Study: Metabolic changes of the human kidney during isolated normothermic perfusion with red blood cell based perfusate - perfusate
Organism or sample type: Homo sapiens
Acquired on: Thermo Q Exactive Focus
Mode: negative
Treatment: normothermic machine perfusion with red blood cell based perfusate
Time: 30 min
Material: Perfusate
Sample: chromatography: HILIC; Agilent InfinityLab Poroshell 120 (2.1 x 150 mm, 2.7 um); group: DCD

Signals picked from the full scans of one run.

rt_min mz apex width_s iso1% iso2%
22.96 135.093 9.0e4 110 - -
22.96 194.856 4.1e4 96 - -
22.96 245.895 3.2e4 94 - -
22.97 158.956 7.4e4 133 - -
22.97 199.170 7.4e4 276 - -
22.97 123.989 7.1e4 205 - -
22.97 371.055 3.3e4 59 - -
22.97 161.913 1.1e5 107 - -
22.97 87.045 1.1e5 188 - -
22.97 164.091 4.3e4 127 - -
22.98 151.051 1.5e5 146 - -
22.98 118.005 4.0e4 163 - -
22.99 160.935 3.8e4 57 - -
22.99 160.954 7.0e4 140 - -
23.00 145.077 1.0e5 146 - -
23.01 137.072 4.7e4 123 - -
23.12 76.970 3.7e4 5 - -
23.30 96.977 3.6e4 11 - -
23.31 81.046 3.5e4 7 - -
23.48 322.054 1.3e5 33 9 37
23.56 133.066 1.6e5 15 8 -
23.58 149.108 2.0e5 36 10 -
23.58 232.924 1.5e5 1 - -
23.58 243.899 1.5e5 3 - -
23.58 195.905 1.0e5 19 - -
23.58 114.936 8.4e4 9 - -
23.58 76.970 8.2e4 38 - -
23.58 173.957 8.1e4 2 12 -
23.58 272.883 7.9e4 17 - -
23.58 138.013 7.6e4 21 - -
23.58 154.947 7.2e4 2 - -
23.58 232.979 6.3e4 2 - -
23.58 245.894 6.0e4 3 - -
23.58 160.935 5.8e4 16 - -
23.58 244.897 5.3e4 3 - -
23.58 151.051 5.3e4 30 - -
23.58 221.104 5.2e4 26 - -
23.58 364.055 5.1e4 6 15 -
23.58 174.954 5.1e4 2 - -
23.58 310.901 4.7e4 3 - -
23.58 316.889 4.6e4 16 27 11
23.58 218.852 4.5e4 15 - -
23.58 147.946 4.3e4 12 - -
23.58 192.911 3.5e4 18 - -
23.58 217.854 1.8e5 15 4 3
23.58 404.014 1.6e5 16 21 -
23.58 294.831 1.5e5 15 28 9
23.58 214.859 8.1e4 15 - -
23.58 89.024 7.3e4 21 - -
23.58 158.939 5.6e4 17 - -
23.58 123.902 5.3e4 17 - -
23.58 221.874 3.6e4 13 - -
23.58 394.867 3.5e4 16 30 17
23.59 114.934 1.9e5 16 - -
23.59 118.927 1.2e5 16 4 -
23.59 316.779 3.9e4 11 - -
23.73 81.046 5.9e4 27 - -
23.75 213.056 3.0e5 3 12 13
23.75 305.082 1.9e5 4 20 7
23.75 229.050 1.2e5 4 17 -
23.75 187.051 1.1e5 37 11 -
23.75 152.035 6.1e4 20 - -
23.75 84.009 4.2e4 21 - -
23.75 289.087 3.5e4 4 26 -
23.75 243.066 3.3e4 3 - -
23.75 227.071 3.3e4 3 - -
23.76 115.007 2.8e5 4 4 32
23.76 219.175 2.0e5 36 16 -
23.76 151.040 1.5e5 4 8 -
23.76 87.045 1.0e5 19 - -
23.76 137.024 1.0e5 4 - -
23.76 101.061 9.5e4 19 - -
23.76 109.040 9.5e4 19 - -
23.76 83.025 8.2e4 7 - -
23.76 123.056 6.9e4 19 - -
23.76 96.977 6.0e4 28 - -
23.76 197.061 5.6e4 3 - -
23.76 132.900 5.5e4 15 - -
23.76 86.025 5.0e4 4 - -
23.76 397.108 4.6e4 3 22 -
23.76 115.076 4.5e4 17 - -
23.76 357.937 4.2e4 20 21 -
23.76 129.092 4.1e4 17 - -
23.76 118.030 3.9e4 3 - -
23.76 106.041 3.5e4 7 - -
23.76 101.981 3.3e4 18 - -
23.77 136.891 2.8e5 15 - -
23.77 85.999 1.3e5 16 - -
23.77 201.906 1.1e5 15 - -
23.77 135.895 9.6e4 16 - -
23.77 138.019 5.4e4 8 - -
23.78 434.051 3.7e4 5 10 -
23.79 124.984 2.2e5 3 - -
23.79 162.913 1.7e5 4 11 -
23.79 105.989 1.4e5 3 - -
23.79 111.020 1.4e5 4 4 -
23.79 243.899 1.1e5 4 - -
23.79 284.958 9.7e4 3 - -
23.79 115.921 8.4e4 4 - -
23.79 244.897 8.1e4 4 - -
23.79 159.919 7.9e4 4 - -
23.79 257.939 6.0e4 5 - -
23.79 281.983 5.3e4 4 - -
23.79 245.895 4.3e4 4 - -
23.79 163.912 4.0e4 4 - -
23.79 177.908 3.6e4 3 - -
23.79 166.014 3.6e4 4 - -
24.57 243.899 1.8e5 2 - -
24.57 212.075 1.5e5 2 11 -
24.57 244.897 6.8e4 2 - -
24.57 245.895 6.6e4 2 - -
24.57 349.074 6.0e4 2 - -
24.57 255.233 5.9e4 2 17 -
24.57 283.264 3.7e4 2 20 -
